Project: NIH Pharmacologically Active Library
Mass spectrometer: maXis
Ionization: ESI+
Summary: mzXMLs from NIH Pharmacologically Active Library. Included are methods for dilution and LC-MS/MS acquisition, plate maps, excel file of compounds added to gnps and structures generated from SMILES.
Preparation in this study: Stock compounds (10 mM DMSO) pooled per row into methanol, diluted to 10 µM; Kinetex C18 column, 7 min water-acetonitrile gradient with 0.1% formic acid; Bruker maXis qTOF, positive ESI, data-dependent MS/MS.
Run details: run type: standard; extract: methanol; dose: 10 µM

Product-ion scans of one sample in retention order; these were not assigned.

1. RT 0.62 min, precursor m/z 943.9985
s, >50%:
943.9886
m, 10-50%:
805.1825 553.7751 927.7535 631.6426 690.7111 648.5714 941.6268 846.2654 398.2903 688.8188 921.9851 941.0161 631.7577 648.6981 777.5920
w, <10%:
813.6307 927.9779 466.7955 649.1595 646.8542 729.6432

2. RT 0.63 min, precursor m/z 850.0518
s, >50%:
807.9953
m, 10-50%:
809.0008 543.9507 808.0936 794.5104 676.9884 461.0170 459.9535 153.0023 227.9216 299.9309 452.9503 524.6616 675.9783
w, <10%:
810.0127 673.6764 175.9769 317.9306 237.9819 471.9698 553.7189 689.8744

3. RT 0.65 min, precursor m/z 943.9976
s, >50%:
944.0001
m, 10-50%:
507.4988 790.9740 480.9929 939.4411 164.9296 607.8116 680.8392 660.8286 730.7454 789.9500 426.3410 759.9607 706.5923 622.9240 167.0475 442.4685 585.0552 341.0665 887.1247 894.9370 901.9167

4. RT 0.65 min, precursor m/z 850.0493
s, >50%:
808.0016
m, 10-50%:
809.0014 675.9714 381.3935 254.9551 228.9774 431.9607 728.9871
w, <10%:
720.6283 809.9783 523.9408 227.9245 459.8423 601.6497 694.0070 267.9979 524.8756 704.4302 543.9341 808.0931 411.9821 501.0050

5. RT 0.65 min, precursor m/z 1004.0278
s, >50%:
943.9752 421.1461 675.2215 157.0488 716.7866
m, 10-50%:
945.8878 945.0011 944.7435 929.3845 879.9664 582.8188 789.9500 945.9736 717.1223 750.6021 946.0225 748.7711 826.8028 944.2848 922.0331 284.2277 929.6758

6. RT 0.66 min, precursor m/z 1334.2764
s, >50%:
413.2632
m, 10-50%:
415.2779 732.6673 124.8972 414.2803 130.0745 319.1417 414.1380 227.1199 410.1985 709.7013 411.9942 1036.6940 408.2779 301.1348 427.2332 1321.3455
w, <10%:
762.6570 389.9374 822.3165 1003.0214 1109.4429

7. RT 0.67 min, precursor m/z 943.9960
s, >50%:
943.9885
m, 10-50%:
902.0063 639.9324 150.9730 808.0081 698.9102 859.9254 451.4969 926.7286 507.4807 227.0089 605.8258 789.9796 507.9964 519.8400 671.8587 598.6753 865.8888 750.9563 925.4567 668.7722 801.7349

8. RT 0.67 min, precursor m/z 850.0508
s, >50%:
807.9964
m, 10-50%:
675.9700 695.9773 809.0101 563.9636 299.9547 319.9385 543.9967 416.1290 660.2759 355.9349 557.8568 431.9669 693.9625 479.6885 297.9366 809.9930 175.9899 245.9347 514.1922 523.9457 676.9840

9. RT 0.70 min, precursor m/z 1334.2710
s, >50%:
413.2638
m, 10-50%:
414.2665 97.9386 828.2567 302.1426 122.0927 590.7734 301.1439 412.7740 414.1662 415.2736 683.2507 409.9363 339.1211 413.1502 1107.5604 414.9077 898.0294 171.0038 508.0726 256.8494 322.2316

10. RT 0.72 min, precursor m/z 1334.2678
s, >50%:
413.2635
m, 10-50%:
301.1335 171.0065 413.4295 414.2711 415.2850 431.3031 742.3746
w, <10%:
605.4634 728.8633 191.0147 409.0101 611.9254 302.1407 342.7815 943.9482 1096.2501 414.3283 158.0155 365.1026 416.2509 495.6645

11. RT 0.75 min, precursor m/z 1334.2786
s, >50%:
413.2635
m, 10-50%:
189.0148 414.2791 301.1351 414.2546 858.8930 279.8558 373.2824 1233.1724 415.2567 413.1828 415.2927 483.4185 922.0695 593.0787 159.9982 748.6567 881.9454 280.8956 1119.5955 415.8937 737.7347

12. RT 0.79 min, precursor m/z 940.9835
s, >50%:
688.7348 489.4805 498.5045 378.9409 690.4125 658.0635 374.2328 459.8679 885.9512 348.9182 451.4940 789.9611 808.0026 415.9139 670.4203 777.0588
m, 10-50%:
902.9749 634.0455 687.0226 817.1025 677.9548 695.2321

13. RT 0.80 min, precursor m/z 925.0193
s, >50%:
922.0079
m, 10-50%:
923.0145 789.9880
w, <10%:
677.9767 565.9662 790.9933 321.9301 453.9477

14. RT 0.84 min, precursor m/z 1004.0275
s, >50%:
943.9921 386.7995 944.9885
m, 10-50%:
442.9750 943.7158 618.3028 834.9834 867.1953 570.7115 627.0984 837.9306 945.9793 922.1900 154.0897 754.6313 860.6434 673.9393 944.0826 629.6778 808.9474 945.9243

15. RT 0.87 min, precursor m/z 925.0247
s, >50%:
922.0088
m, 10-50%:
923.0150 789.9868
w, <10%:
677.9723 321.9331 790.9908

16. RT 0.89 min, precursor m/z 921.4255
s, >50%:
789.9890 677.9756
m, 10-50%:
565.9643 453.9473 678.9808 563.9688 543.9628 341.9391 790.9907 433.9438
w, <10%:
321.9260 229.9232 250.9158 657.9726 545.9572 362.9269 339.9436 149.9476 675.9841 655.9865 166.0267 319.9354

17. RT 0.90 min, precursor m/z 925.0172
s, >50%:
922.0104
m, 10-50%:
923.0164 677.9749 789.9860

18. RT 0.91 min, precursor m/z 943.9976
s, >50%:
943.9858
m, 10-50%:
657.9769 407.8759 498.5008 488.4728 128.9578 397.1509 442.5062 395.4789 793.2932 710.5023 921.9958 941.9196 546.9347 507.5034 790.0061 403.9023 259.0359 470.1511 737.8051 389.9532 489.4983

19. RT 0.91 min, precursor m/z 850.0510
s, >50%:
808.0007
m, 10-50%:
808.9951 675.9763 256.9835 259.9433
w, <10%:
145.1466 344.9406 583.9871 676.0442 451.9637 155.0152 391.9347 436.9346 101.9919 300.1066 270.0088 584.9831 359.9610 584.0496 442.0296 246.9972 307.9668

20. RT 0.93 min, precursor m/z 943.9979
s, >50%:
943.9964
m, 10-50%:
480.4853 676.7013 899.9929 433.9484 509.9946 488.4638 504.1728 657.7928 452.0016 634.2208 940.9849 432.4654 735.6007 259.1127 484.9643 427.6734 749.2502
w, <10%:
942.4446 202.0261 657.9617 474.7798

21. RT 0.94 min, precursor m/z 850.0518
s, >50%:
807.9964
m, 10-50%:
675.9872 451.9339 199.0077 563.9476 675.9500 808.9975 230.9240 471.7360 563.9759 507.7453 655.9718 248.9197 328.9617 291.0154 233.9127 462.8218 696.0001 428.5011 317.9452 810.0247 767.2698

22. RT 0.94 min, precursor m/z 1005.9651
s, >50%:
943.9808 1005.9747 944.9970
m, 10-50%:
546.7670 677.9910 139.1763 458.8100 805.4078 664.7123 944.1990 945.9906 953.8802 933.9770 944.9860 545.9156 789.9834 947.4063 1004.0804 517.6732 832.2368
w, <10%:
458.9165 955.2269

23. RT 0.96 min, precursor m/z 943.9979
s, >50%:
943.9946
m, 10-50%:
901.9719 780.6469 424.4526 395.4867 442.9960 498.4911 694.7125 135.0051 315.8719 715.1036 246.9908 442.4851 451.4686 451.9932 622.9189 677.9880 735.3417 397.0001 563.6633 769.9745 940.9727

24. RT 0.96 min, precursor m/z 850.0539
s, >50%:
808.0009
m, 10-50%:
809.0181 675.9700 563.9670 635.9684 471.9581 789.9778 543.9674
w, <10%:
484.7233 452.9457 807.8416 192.9368 543.9271 451.9678 503.9271 243.9412 463.7599 319.9706 339.9436 677.0053 248.9103 695.9940

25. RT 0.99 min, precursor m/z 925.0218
s, >50%:
922.0114
m, 10-50%:
923.0121 789.9887
w, <10%:
677.9767 321.9312 565.9623

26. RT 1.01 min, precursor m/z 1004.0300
s, >50%:
943.9858
m, 10-50%:
413.2595 833.2878 299.8893 641.7968 384.2438 509.8958 892.5211 944.1133 796.7217 744.7027 922.0173 347.9003 541.8357 945.0003 713.0029 873.0721 522.8120 717.3194 963.2959 789.9834 901.9763

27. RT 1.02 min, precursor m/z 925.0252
s, >50%:
922.0110
m, 10-50%:
923.0131 789.9905
w, <10%:
677.9739

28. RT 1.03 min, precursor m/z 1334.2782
s, >50%:
413.2636
m, 10-50%:
414.2664 301.1419 943.9820 407.1486 358.8924 415.2560 921.9727 253.1659 301.0070 417.3723 383.6862 515.8906 945.0004 355.8486 135.0029 413.0775 1271.1453 685.4325 189.0202 677.7424 302.1511

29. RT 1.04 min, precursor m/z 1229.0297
s, >50%:
1229.0112
m, 10-50%:
944.0003 308.2182 1096.9884 447.9066 885.1576 516.9445 944.1685 536.9361 352.9224 689.6074 580.8361 304.9042 401.3025 536.7424 1096.9291 791.3658 648.9157 1071.4436 829.6379 608.9259 785.3920

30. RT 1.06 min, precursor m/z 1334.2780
s, >50%:
413.2666
m, 10-50%:
414.2632 298.0344 1146.4724 301.1414 416.2711 418.1208 302.1441 454.2629 163.1605 254.2723 431.2700 95.0297 415.2703 610.7689 251.2063 1109.6879
w, <10%:
417.2219 336.8672 701.1641 719.1062 173.9076

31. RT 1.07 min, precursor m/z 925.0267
s, >50%:
922.0096
m, 10-50%:
923.0128 789.9861
w, <10%:
677.9743 790.9933 565.9651 341.9332

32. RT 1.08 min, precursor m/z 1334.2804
s, >50%:
413.2627
m, 10-50%:
414.2708 301.1442 415.2907 603.8288 280.2554 306.9476
w, <10%:
276.7546 690.9302 246.1845 662.0978 644.7548 849.3767 943.9706 163.9928 171.0065 263.9568 881.9865 201.1275 407.8155 385.8372 387.7709

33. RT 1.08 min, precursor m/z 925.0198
s, >50%:
922.0076
m, 10-50%:
923.0132 677.9730 789.9899
w, <10%:
565.9575 453.9468 321.9272

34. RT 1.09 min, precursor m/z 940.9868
s, >50%:
442.4977 870.0109 901.9955 510.5476 507.9965 545.9481 480.4604 397.9127 369.4507
m, 10-50%:
700.0314 479.8585 567.7580 299.1039 657.0937 882.0101 547.7400 501.8249 864.5775 902.0420 922.9880 508.5080 73.9725

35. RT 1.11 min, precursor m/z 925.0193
s, >50%:
922.0117
m, 10-50%:
923.0135 789.9893 677.9788
w, <10%:
565.9622 433.9447 453.9471

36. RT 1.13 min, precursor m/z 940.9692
s, >50%:
902.0009 498.4953 395.4865 545.9432 860.3920 507.5119 510.8037 640.0732 543.9083 512.6001 689.7062 442.4724 599.0160 891.3438 274.9100 584.7178 453.9287 519.0233 627.2029 694.7490 891.3973
m, 10-50%:
792.9506

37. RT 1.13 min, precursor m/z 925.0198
s, >50%:
922.0095
m, 10-50%:
923.0124 789.9882
w, <10%:
565.9684 677.9725

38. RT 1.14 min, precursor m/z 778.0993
s, >50%:
693.9891 449.9726
m, 10-50%:
736.0377 613.0432 691.9609 155.9855 451.9506 224.8071 222.1028 695.0742 394.9009 694.6912 695.0129 696.3867

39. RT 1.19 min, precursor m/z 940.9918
s, >50%:
395.4874 742.4720 480.4865 470.9970 491.9184 623.7834 674.0477 808.0249 451.5066
m, 10-50%:
468.8010 488.7892 717.9431 806.1025 105.8978 699.6943 902.9926 837.5388 653.6849 789.9777 901.9943 799.3190 485.5780

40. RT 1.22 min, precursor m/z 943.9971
s, >50%:
943.9926
m, 10-50%:
900.0169 424.4814 368.4530 605.6300 677.9808 442.4928 171.0664 395.4788 590.1304 565.9669 545.9575 678.9450 247.9364 485.7668 498.5045 507.5032 537.5081 123.0402 660.6750 802.1127 323.9203

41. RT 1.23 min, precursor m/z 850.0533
s, >50%:
807.9970
m, 10-50%:
675.9845 239.0945 451.9616 808.9904 668.7516 238.9591 236.9758 808.1780
w, <10%:
357.9524 610.7051 809.0609 92.0367 543.9690 411.9376 499.2335 564.6703 788.0156 809.1458 256.9643 258.9718 368.9957

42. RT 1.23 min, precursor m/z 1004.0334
s, >50%:
943.9931
m, 10-50%:
944.9665 153.9910 657.9665 881.9866 945.0983 921.9727 809.7460 668.6848 612.5952 851.4431 256.7474 946.9960 144.9931 717.8100 940.9301 928.3956 944.6639 611.7728 944.7863 670.0339
w, <10%:
948.7852

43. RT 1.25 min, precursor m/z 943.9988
s, >50%:
943.9868
m, 10-50%:
461.0123 424.4936 292.8517 403.4262 901.9844 498.9847 877.5589 902.0278 590.1932 934.0255 356.7727 498.4777 269.0353 843.9445 655.8901 738.0317 247.9269 397.0317 525.8516 913.2606 508.0009

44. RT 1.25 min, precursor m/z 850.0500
s, >50%:
807.9998
m, 10-50%:
809.0078 675.9670 583.9916 808.0873 645.4118 394.2882 299.9230 452.9329
w, <10%:
411.9415 100.1291 431.0964 135.9735 596.9477 809.8420 175.9846 789.9944 809.9828 348.9702 563.9786 429.8741 637.7542

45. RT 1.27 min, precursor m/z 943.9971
s, >50%:
943.9935
m, 10-50%:
498.9797 789.9942 480.4907 379.4522 140.0675 734.7100 941.0088 935.0047 507.4984 456.8295 491.6667 886.6913 887.9957 395.4785 471.8006 498.4948 536.6176 921.9962 895.1746 665.0301 903.0074

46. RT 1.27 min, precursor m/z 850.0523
s, >50%:
808.0004
m, 10-50%:
809.0040 675.9867 655.9745 621.5285 694.0048 523.8589 543.9625 440.7826 701.5906 523.9800 254.9708 564.9821 847.4517 583.9603 319.9333 398.1785 564.9490 696.9907 359.9525 451.9526 636.9752

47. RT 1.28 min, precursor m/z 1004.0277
s, >50%:
944.0033
m, 10-50%:
945.0088 413.2431 342.8918 154.0943 389.8546 740.8837 433.9108 752.7623 944.2230 840.6114 945.9912 945.8076 790.9902 692.7883 437.3046 955.9709 859.7908 394.8772 829.9585 944.9542 921.9781

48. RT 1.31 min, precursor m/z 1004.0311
s, >50%:
944.0033 944.9974 424.9651
m, 10-50%:
274.9793 600.7367 816.3683 942.1265 517.4465 700.4630 650.6910 945.9728 86.9071 709.3456 725.5676 735.9135 523.9409 544.3865 50.9123 902.0536 476.7722 998.3868 839.6768

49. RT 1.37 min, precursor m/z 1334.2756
s, >50%:
413.2671
m, 10-50%:
414.2631 301.1367 707.5767 189.0093 692.4011 270.8760 793.3434 949.6130 415.2688 339.0772 364.4412 709.6005 455.2827 308.8615 242.8948 302.1299 877.6475 891.9921
w, <10%:
710.6718 303.1171 860.9706

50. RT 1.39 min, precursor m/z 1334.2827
s, >50%:
413.2641 414.2704
m, 10-50%:
857.7965 1016.8538 302.1415 950.6559 301.1449 154.0996 396.8375 381.2690 415.2612 743.2858 330.9755 133.9780 380.9970 354.7868 303.1552 796.2161 755.2111 943.9727 965.6694 135.0028

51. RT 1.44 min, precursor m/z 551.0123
s, >50%:
115.9631
m, 10-50%:
248.9152 238.1046 214.9275 268.0012 337.1815 268.9208 376.9406 117.9615 400.1949 111.8870 454.9261 507.8710 545.9763 250.8532 173.9917 525.9294 479.1483 453.3144 119.9601 283.7146 453.9842

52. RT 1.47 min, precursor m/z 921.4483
s, >50%:
677.9780 789.9872 565.9630
m, 10-50%:
545.9557 678.9785 321.9331 453.9525 790.9922 454.9395 657.9642 769.9865 431.9464
w, <10%:
339.9377 362.9307 433.9418 523.9565 329.9934 451.9420 675.9799 350.9716 808.0111 249.9346

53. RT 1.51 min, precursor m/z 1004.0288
s, >50%:
943.9938
m, 10-50%:
530.9072 453.8485 945.1658 757.8334 944.0613 945.0159 509.8869 922.0019 733.9285 951.2023 642.7048 921.9547 946.2797 670.1731 753.9429 945.9797 938.2886 810.9813 882.0045 602.2894 947.6761

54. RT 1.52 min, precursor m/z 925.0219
s, >50%:
922.0110
m, 10-50%:
923.0131 789.9895 677.9725
w, <10%:
565.9605

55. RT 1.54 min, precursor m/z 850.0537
s, >50%:
807.9930
m, 10-50%:
808.9981 675.9760 216.9574 543.9525 409.0221 297.9382 227.9274 245.9360 299.9272 612.2059 810.0478 185.9462 563.9885 694.0044 407.9561 408.0003 655.9615
w, <10%:
174.0021 332.9807 632.7079 704.0919

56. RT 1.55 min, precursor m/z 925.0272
s, >50%:
922.0098
m, 10-50%:
923.0105 789.9867 565.9622 677.9749
w, <10%:
321.9341 790.9917 678.9776

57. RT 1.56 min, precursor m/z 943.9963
s, >50%:
943.9832
m, 10-50%:
442.4725 230.1262 426.4765 547.0043 751.8292 373.8016 520.8297 865.2681 609.0486 377.8916 451.4771 458.8142 395.4708 453.9544 791.0354 455.3293 138.8665 505.9217 572.7532 940.9788 545.9482

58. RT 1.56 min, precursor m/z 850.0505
s, >50%:
807.9944
m, 10-50%:
675.9854 808.9979 655.9793 175.9873 563.9548 693.9993 808.0896 179.9273 307.0592 604.4452 327.9878 254.9691 543.9447 246.9220 169.0109 239.9446 339.9316 674.3269 696.1033 451.9424 523.9320

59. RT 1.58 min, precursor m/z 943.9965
s, >50%:
943.9906
m, 10-50%:
414.7255 111.1262 451.4713 452.0143 135.0028 377.8723 337.9457 507.5121 700.7320 807.0071 638.0861 806.7357 430.7659 588.7146 529.1246
w, <10%:
530.9254 882.9680 931.9830 453.9713 677.9755 678.0170

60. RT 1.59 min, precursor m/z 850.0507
s, >50%:
807.9951
m, 10-50%:
809.0016 655.9631
w, <10%:
196.0148 212.0050 675.9899 348.9640 471.9608 228.9051 327.9842 141.8137 359.9413 543.9597 695.9774 807.6913 324.9240 299.7652 451.4940 411.9254 388.9829 677.0172 111.9859
